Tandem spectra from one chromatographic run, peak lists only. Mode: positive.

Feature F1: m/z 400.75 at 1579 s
#1 67.053		134
#2 95.083		145
#3 109.100		159
#4 164.919		133
#5 184.889		190
#6 200.859		150
#7 283.264		312
#8 311.296		190
#9 327.083		267
#10 383.319		143
#11 385.229		1000
#12 385.240		965
#13 386.241		192
#14 399.176		119

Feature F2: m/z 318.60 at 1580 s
#1 57.070		323
#2 135.042		708
#3 152.063		136
#4 161.094		1000
#5 162.101		186
#6 232.071		206
#7 310.309		144
#8 311.160		370
#9 311.291		312
#10 311.306		148
#11 312.325		927
#12 312.352		851
#13 313.325		252
#14 313.360		226

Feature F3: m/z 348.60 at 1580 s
#1 57.067		1000
#2 89.057		251
#3 89.060		263
#4 98.981		276
#5 98.983		303
#6 149.021		604
#7 149.029		281
#8 210.109		812
#9 326.956		259
#10 326.964		345
#11 326.971		331
#12 327.073		416
#13 327.078		450
#14 327.085		256

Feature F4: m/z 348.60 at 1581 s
#1 57.068		427
#2 109.098		480
#3 184.885		388
#4 210.109		1000
#5 210.115		353
#6 326.961		786
#7 326.969		944
#8 327.070		480
#9 327.078		924
#10 327.088		391
#11 327.960		412
#12 328.962		338
#13 340.382		340
#14 340.398		369

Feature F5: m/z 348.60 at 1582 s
#1 57.068		390
#2 95.084		334
#3 192.099		374
#4 210.107		1000
#5 210.113		637
#6 326.966		944
#7 326.976		469
#8 327.073		583
#9 327.078		802
#10 327.086		405
#11 328.087		279
#12 328.957		307
#13 340.392		300
#14 340.398		344

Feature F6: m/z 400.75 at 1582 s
#1 95.081		72
#2 109.098		67
#3 164.919		100
#4 184.887		121
#5 283.263		138
#6 287.121		83
#7 311.299		115
#8 327.078		229
#9 369.130		111
#10 383.319		98
#11 385.234		1000
#12 386.238		206
#13 387.240		75
#14 399.184		90

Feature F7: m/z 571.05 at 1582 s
#1 133.082		74
#2 522.599		311
#3 523.594		91
#4 523.610		71
#5 531.231		71
#6 531.270		91
#7 533.269		265
#8 533.291		186
#9 534.267		113
#10 535.267		1000
#11 535.297		188
#12 536.271		390
#13 537.273		78
#14 547.230		74

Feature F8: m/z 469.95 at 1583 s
#1 184.887		369
#2 232.086		416
#3 327.073		1000
#4 369.125		729
#5 369.136		522
#6 411.171		757
#7 439.199		387
#8 443.200		560
#9 443.330		507
#10 443.348		352
#11 453.218		393
#12 457.331		805
#13 458.337		403
#14 459.179		589

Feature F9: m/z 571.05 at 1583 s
#1 184.887		45
#2 522.596		164
#3 523.604		75
#4 531.245		57
#5 531.264		54
#6 533.272		169
#7 534.261		54
#8 534.274		81
#9 535.274		1000
#10 536.275		327
#11 537.270		87
#12 545.331		48
#13 551.326		47
#14 553.392		50

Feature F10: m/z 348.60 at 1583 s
#1 57.068		669
#2 81.069		460
#3 109.100		458
#4 149.019		455
#5 184.889		395
#6 210.109		1000
#7 210.113		613
#8 326.959		598
#9 326.964		639
#10 326.971		512
#11 327.070		819
#12 327.075		407
#13 327.083		552
#14 340.400		406

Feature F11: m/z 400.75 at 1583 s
#1 109.100		135
#2 184.895		91
#3 283.259		108
#4 283.264		110
#5 287.128		104
#6 311.289		130
#7 327.075		265
#8 369.125		126
#9 385.234		1000
#10 385.256		101
#11 386.224		91
#12 386.235		239
#13 386.246		122
#14 399.176		114

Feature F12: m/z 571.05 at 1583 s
#1 133.085		61
#2 522.602		141
#3 523.610		55
#4 531.245		52
#5 531.257		90
#6 533.275		147
#7 534.277		77
#8 535.245		103
#9 535.274		1000
#10 536.278		285
#11 537.280		73
#12 545.340		41
#13 545.399		48
#14 547.221		49

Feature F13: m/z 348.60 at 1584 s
#1 57.069		594
#2 210.107		1000
#3 210.111		798
#4 326.964		763
#5 326.974		375
#6 327.078		622
#7 327.086		474
#8 327.091		347
#9 328.952		328
#10 328.962		343
#11 328.967		302
#12 328.972		317
#13 331.206		306
#14 340.390		588

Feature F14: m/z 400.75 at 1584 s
#1 184.885		126
#2 184.889		136
#3 283.259		207
#4 283.264		207
#5 283.268		189
#6 311.291		129
#7 327.078		391
#8 327.088		173
#9 369.125		221
#10 385.229		788
#11 385.234		1000
#12 386.235		298
#13 386.240		228
#14 386.249		146

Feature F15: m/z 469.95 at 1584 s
#1 164.917		404
#2 184.885		524
#3 327.075		1000
#4 369.120		835
#5 383.137		653
#6 411.182		490
#7 439.193		495
#8 443.185		508
#9 443.209		456
#10 443.333		763
#11 457.328		617
#12 457.349		531
#13 459.173		598
#14 459.191		490

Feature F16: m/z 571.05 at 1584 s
#1 507.277		34
#2 513.350		40
#3 517.346		41
#4 522.599		167
#5 523.588		48
#6 531.241		51
#7 531.387		34
#8 533.285		115
#9 534.277		54
#10 535.267		1000
#11 536.275		312
#12 537.276		59
#13 547.230		49
#14 547.355		35

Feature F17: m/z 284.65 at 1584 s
#1 55.053		366
#2 57.068		1000
#3 69.068		309
#4 71.085		514
#5 88.074		550
#6 95.084		310
#7 102.090		434
#8 116.106		312
#9 201.042		578
#10 201.048		544
#11 250.960		403
#12 266.996		394
#13 279.090		399
#14 279.095		447

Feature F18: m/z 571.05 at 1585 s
#1 184.887		45
#2 507.274		37
#3 522.596		168
#4 523.594		57
#5 531.238		47
#6 531.390		44
#7 533.252		78
#8 533.282		139
#9 534.271		41
#10 535.274		1000
#11 536.275		392
#12 537.283		69
#13 547.227		34
#14 561.366		37

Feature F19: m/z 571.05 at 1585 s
#1 133.085		35
#2 507.274		34
#3 522.596		129
#4 523.597		53
#5 531.241		46
#6 533.272		95
#7 534.281		53
#8 535.235		36
#9 535.267		1000
#10 536.275		350
#11 536.304		36
#12 537.273		69
#13 547.221		50
#14 561.369		33

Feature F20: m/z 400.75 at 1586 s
#1 164.917		140
#2 184.889		123
#3 283.259		173
#4 283.264		172
#5 311.299		117
#6 327.078		260
#7 369.120		159
#8 385.220		300
#9 385.231		1000
#10 385.242		725
#11 386.229		194
#12 386.238		391
#13 386.246		150
#14 399.173		125

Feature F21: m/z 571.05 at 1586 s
#1 133.087		45
#2 327.200		42
#3 522.592		146
#4 523.601		106
#5 531.245		54
#6 533.282		111
#7 534.268		49
#8 534.284		68
#9 535.271		1000
#10 535.303		61
#11 536.272		312
#12 537.270		68
#13 547.234		45
#14 559.272		45

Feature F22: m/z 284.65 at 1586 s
#1 55.051		274
#2 57.068		1000
#3 69.068		307
#4 71.082		265
#5 88.073		468
#6 95.084		270
#7 102.090		464
#8 135.117		327
#9 201.040		422
#10 201.044		438
#11 201.048		386
#12 250.967		486
#13 279.085		341
#14 279.097		352

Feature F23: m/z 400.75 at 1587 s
#1 57.068		166
#2 95.084		156
#3 109.098		200
#4 283.259		199
#5 283.266		212
#6 311.291		143
#7 327.070		286
#8 327.081		347
#9 385.231		1000
#10 386.232		197
#11 386.238		241
#12 386.243		255
#13 386.249		156
#14 399.182		150

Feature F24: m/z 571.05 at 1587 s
#1 522.596		201
#2 523.588		79
#3 531.241		73
#4 531.400		56
#5 533.269		156
#6 533.288		132
#7 534.277		89
#8 535.271		1000
#9 535.307		57
#10 536.275		312
#11 537.277		76
#12 537.293		57
#13 547.231		49
#14 553.399		48

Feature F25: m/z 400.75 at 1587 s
#1 283.264		126
#2 283.271		163
#3 311.291		116
#4 327.068		173
#5 327.073		270
#6 327.083		154
#7 385.234		1000
#8 385.240		975
#9 385.253		243
#10 386.232		218
#11 386.241		269
#12 386.246		133
#13 399.182		118
#14 399.187		114

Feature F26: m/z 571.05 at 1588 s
#1 164.917		103
#2 200.861		105
#3 522.593		382
#4 523.594		168
#5 531.228		115
#6 531.248		150
#7 533.282		298
#8 534.261		118
#9 534.287		141
#10 535.268		1000
#11 535.297		177
#12 536.278		391
#13 537.283		131
#14 551.320		109

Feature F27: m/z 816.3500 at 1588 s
#1 649.438		190
#2 652.396		1000
#3 653.404		399
#4 654.391		210
#5 663.458		200
#6 679.452		181
#7 685.437		204
#8 685.466		236
#9 705.468		198
#10 707.390		456
#11 708.391		292
#12 709.374		294
#13 723.347		191
#14 723.370		236

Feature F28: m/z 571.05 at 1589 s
#1 184.885		110
#2 515.266		140
#3 522.593		453
#4 523.604		267
#5 531.254		168
#6 531.368		108
#7 533.282		301
#8 534.277		250
#9 535.274		1000
#10 536.268		346
#11 537.273		195
#12 547.237		136
#13 547.359		118
#14 556.438		117

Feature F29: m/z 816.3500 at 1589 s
#1 650.447		214
#2 652.393		1000
#3 653.397		466
#4 654.388		267
#5 654.406		257
#6 665.408		275
#7 668.370		192
#8 688.517		187
#9 707.386		445
#10 707.405		339
#11 708.402		212
#12 709.374		211
#13 723.362		364
#14 723.400		193

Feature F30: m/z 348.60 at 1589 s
#1 57.068		453
#2 57.070		320
#3 81.067		283
#4 95.084		249
#5 109.100		317
#6 124.005		269
#7 210.107		1000
#8 210.111		926
#9 326.964		463
#10 326.974		351
#11 327.078		585
#12 334.236		446
#13 334.246		256
#14 340.401		304

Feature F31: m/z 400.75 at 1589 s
#1 69.069		125
#2 184.887		118
#3 283.259		142
#4 283.264		172
#5 311.289		158
#6 326.964		113
#7 327.073		189
#8 327.083		171
#9 385.212		114
#10 385.237		1000
#11 385.254		146
#12 386.238		246
#13 386.244		205
#14 399.176		150

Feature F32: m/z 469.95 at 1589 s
#1 57.070		376
#2 184.884		396
#3 327.073		510
#4 369.123		370
#5 383.135		475
#6 438.229		1000
#7 439.199		465
#8 441.293		454
#9 443.180		481
#10 443.203		396
#11 443.333		554
#12 457.344		782
#13 457.356		407
#14 459.180		583

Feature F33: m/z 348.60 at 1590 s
#1 57.068		412
#2 81.069		478
#3 184.885		340
#4 210.105		872
#5 210.109		1000
#6 326.959		553
#7 326.967		448
#8 327.073		437
#9 327.078		616
#10 334.231		417
#11 334.236		483
#12 334.241		645
#13 334.246		440
#14 340.393		367

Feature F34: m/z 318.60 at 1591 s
#1 57.070		323
#2 135.039		478
#3 135.044		590
#4 161.094		1000
#5 311.163		327
#6 312.310		325
#7 312.320		827
#8 312.328		857
#9 312.335		705
#10 312.345		346
#11 312.352		693
#12 312.357		689
#13 312.365		648
#14 312.372		321

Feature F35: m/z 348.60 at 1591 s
#1 57.068		673
#2 57.071		413
#3 69.067		363
#4 81.066		364
#5 81.068		347
#6 83.084		425
#7 95.084		567
#8 147.115		353
#9 149.019		373
#10 210.109		1000
#11 326.966		742
#12 327.073		729
#13 328.079		359
#14 334.236		649

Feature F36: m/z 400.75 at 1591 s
#1 71.085		109
#2 95.083		167
#3 184.887		128
#4 283.264		197
#5 311.289		134
#6 311.296		147
#7 327.076		241
#8 369.122		161
#9 369.131		107
#10 385.231		1000
#11 385.237		963
#12 386.235		304
#13 386.246		165
#14 399.184		132

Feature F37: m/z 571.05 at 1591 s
#1 184.883		227
#2 522.596		1000
#3 523.594		455
#4 523.614		303
#5 531.235		323
#6 531.261		203
#7 531.377		338
#8 533.275		521
#9 534.281		302
#10 535.274		869
#11 536.268		242
#12 547.221		205
#13 556.434		238
#14 559.289		185

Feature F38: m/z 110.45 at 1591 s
#1 51.022		311
#2 55.052		868
#3 58.064		504
#4 62.927		1000
#5 64.925		275
#6 65.036		561
#7 67.053		810
#8 77.036		690
#9 79.052		538
#10 80.970		233
#11 80.972		364
#12 81.068		281
#13 91.053		635
#14 93.043		275

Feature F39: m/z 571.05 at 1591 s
#1 184.885		258
#2 522.596		1000
#3 523.598		482
#4 531.245		322
#5 531.261		291
#6 533.282		751
#7 534.274		308
#8 535.261		500
#9 536.265		248
#10 545.337		234
#11 547.221		214
#12 547.365		221
#13 556.438		397
#14 559.289		214

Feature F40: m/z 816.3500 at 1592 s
#1 652.382		428
#2 652.396		1000
#3 652.407		806
#4 652.414		404
#5 652.429		237
#6 653.393		352
#7 653.401		295
#8 653.408		254
#9 653.422		154
#10 665.405		153
#11 665.434		172
#12 668.377		186
#13 707.386		184
#14 707.405		160

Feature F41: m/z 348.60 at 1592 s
#1 57.067		385
#2 57.069		385
#3 71.085		276
#4 210.107		1000
#5 210.111		660
#6 326.959		540
#7 326.964		511
#8 327.071		642
#9 327.081		668
#10 328.077		307
#11 328.957		293
#12 331.204		287
#13 334.241		576
#14 334.249		292

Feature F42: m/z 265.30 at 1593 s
#1 57.067		269
#2 57.070		251
#3 71.084		90
#4 88.070		82
#5 88.073		175
#6 102.088		122
#7 102.091		115
#8 256.250		125
#9 256.266		1000
#10 256.270		561
#11 256.277		204
#12 256.297		84
#13 257.264		176
#14 257.269		109

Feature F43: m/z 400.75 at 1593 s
#1 57.068		161
#2 109.098		161
#3 283.259		293
#4 311.284		147
#5 311.292		211
#6 327.071		221
#7 327.076		236
#8 327.081		234
#9 369.125		157
#10 383.311		154
#11 385.232		877
#12 385.237		1000
#13 386.235		238
#14 399.179		147

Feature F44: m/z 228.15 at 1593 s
#1 55.051		992
#2 55.053		846
#3 57.068		998
#4 57.070		1000
#5 67.052		579
#6 77.037		547
#7 81.066		498
#8 81.068		565
#9 88.074		489
#10 95.084		525
#11 105.070		540
#12 121.097		536
#13 215.122		534
#14 215.126		523

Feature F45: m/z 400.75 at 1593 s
#1 81.071		176
#2 109.100		207
#3 283.262		310
#4 283.266		243
#5 283.271		183
#6 287.126		160
#7 311.287		159
#8 311.294		230
#9 327.078		328
#10 383.327		169
#11 385.235		1000
#12 385.254		176
#13 386.235		257
#14 399.182		191

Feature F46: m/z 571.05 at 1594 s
#1 184.889		347
#2 200.859		235
#3 517.305		188
#4 522.603		1000
#5 523.611		395
#6 531.239		316
#7 531.258		320
#8 531.333		194
#9 533.273		522
#10 534.294		245
#11 535.275		260
#12 547.221		246
#13 553.402		187
#14 556.435		284

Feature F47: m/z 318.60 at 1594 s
#1 57.067		287
#2 57.069		394
#3 135.041		686
#4 135.046		447
#5 161.094		1000
#6 311.163		394
#7 311.292		266
#8 311.297		329
#9 312.325		881
#10 312.340		620
#11 312.345		587
#12 312.353		836
#13 312.358		998
#14 313.368		336

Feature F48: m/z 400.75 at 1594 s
#1 184.886		179
#2 184.889		193
#3 283.259		272
#4 283.264		341
#5 283.269		210
#6 311.292		204
#7 311.297		221
#8 327.076		408
#9 327.081		408
#10 385.207		245
#11 385.232		1000
#12 385.240		722
#13 386.230		339
#14 386.238		293

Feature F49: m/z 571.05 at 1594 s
#1 89.060		385
#2 522.593		1000
#3 522.599		863
#4 523.595		333
#5 523.604		448
#6 523.620		260
#7 531.242		288
#8 533.263		423
#9 533.276		483
#10 533.289		381
#11 534.275		313
#12 545.338		288
#13 556.425		274
#14 556.441		369

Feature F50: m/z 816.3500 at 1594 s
#1 651.397		229
#2 652.400		1000
#3 652.426		350
#4 653.394		305
#5 653.419		355
#6 654.399		185
#7 665.423		256
#8 668.371		167
#9 668.385		315
#10 679.431		173
#11 685.445		196
#12 707.398		269
#13 709.397		209
#14 765.444		173

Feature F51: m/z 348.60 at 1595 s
#1 57.069		394
#2 95.084		246
#3 109.100		253
#4 203.055		248
#5 210.105		932
#6 210.109		1000
#7 326.959		454
#8 326.966		496
#9 326.974		368
#10 327.075		480
#11 331.209		301
#12 334.238		330
#13 334.246		278
#14 340.390		267

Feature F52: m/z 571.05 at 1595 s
#1 184.885		236
#2 200.861		256
#3 513.362		232
#4 517.362		239
#5 522.602		1000
#6 523.597		488
#7 531.235		295
#8 531.257		259
#9 533.282		649
#10 534.277		263
#11 534.294		307
#12 535.271		234
#13 547.244		223
#14 556.444		220

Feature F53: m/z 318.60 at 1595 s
#1 57.068		355
#2 69.067		198
#3 81.068		182
#4 135.044		557
#5 161.096		1000
#6 162.097		189
#7 311.165		373
#8 311.294		428
#9 312.169		182
#10 312.330		910
#11 312.362		920
#12 313.326		361
#13 313.336		220
#14 313.365		232

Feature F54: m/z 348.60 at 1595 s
#1 57.068		542
#2 109.098		396
#3 210.105		1000
#4 210.109		950
#5 210.117		491
#6 326.956		430
#7 326.961		605
#8 326.966		753
#9 326.974		522
#10 327.073		497
#11 327.078		616
#12 334.236		495
#13 334.243		583
#14 340.395		468

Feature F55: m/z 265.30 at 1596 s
#1 57.068		340
#2 69.066		89
#3 71.085		118
#4 81.069		105
#5 88.073		139
#6 88.077		132
#7 102.088		125
#8 256.261		1000
#9 256.265		914
#10 256.295		115
#11 257.257		96
#12 257.262		194
#13 257.266		183
#14 257.273		155

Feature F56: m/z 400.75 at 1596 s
#1 81.067		185
#2 184.885		203
#3 283.259		248
#4 283.263		319
#5 311.291		209
#6 327.068		229
#7 327.073		267
#8 327.080		452
#9 369.119		200
#10 385.231		930
#11 385.237		1000
#12 385.245		556
#13 386.238		380
#14 386.246		237

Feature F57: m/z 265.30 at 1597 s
#1 55.053		108
#2 57.068		255
#3 71.083		138
#4 71.086		116
#5 81.067		87
#6 88.071		138
#7 88.074		144
#8 102.090		131
#9 105.067		86
#10 109.098		93
#11 256.263		1000
#12 256.277		159
#13 257.264		215
#14 257.271		147

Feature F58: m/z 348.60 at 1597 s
#1 57.070		356
#2 203.049		302
#3 203.055		330
#4 210.109		1000
#5 210.113		646
#6 210.119		279
#7 326.956		385
#8 326.964		718
#9 327.073		734
#10 327.085		326
#11 328.957		278
#12 331.201		319
#13 334.238		378
#14 334.246		290

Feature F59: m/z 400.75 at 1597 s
#1 109.097		131
#2 184.889		162
#3 283.256		238
#4 283.261		208
#5 311.294		207
#6 327.073		291
#7 327.080		227
#8 383.319		127
#9 385.234		1000
#10 385.256		126
#11 386.238		146
#12 386.249		131
#13 386.257		133
#14 399.181		143

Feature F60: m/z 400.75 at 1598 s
#1 57.068		214
#2 109.100		240
#3 283.261		358
#4 311.294		211
#5 311.299		235
#6 327.068		326
#7 327.073		404
#8 327.078		442
#9 369.125		229
#10 385.234		1000
#11 385.242		802
#12 385.253		244
#13 386.235		229
#14 399.173		234

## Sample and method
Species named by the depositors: Water
Sample: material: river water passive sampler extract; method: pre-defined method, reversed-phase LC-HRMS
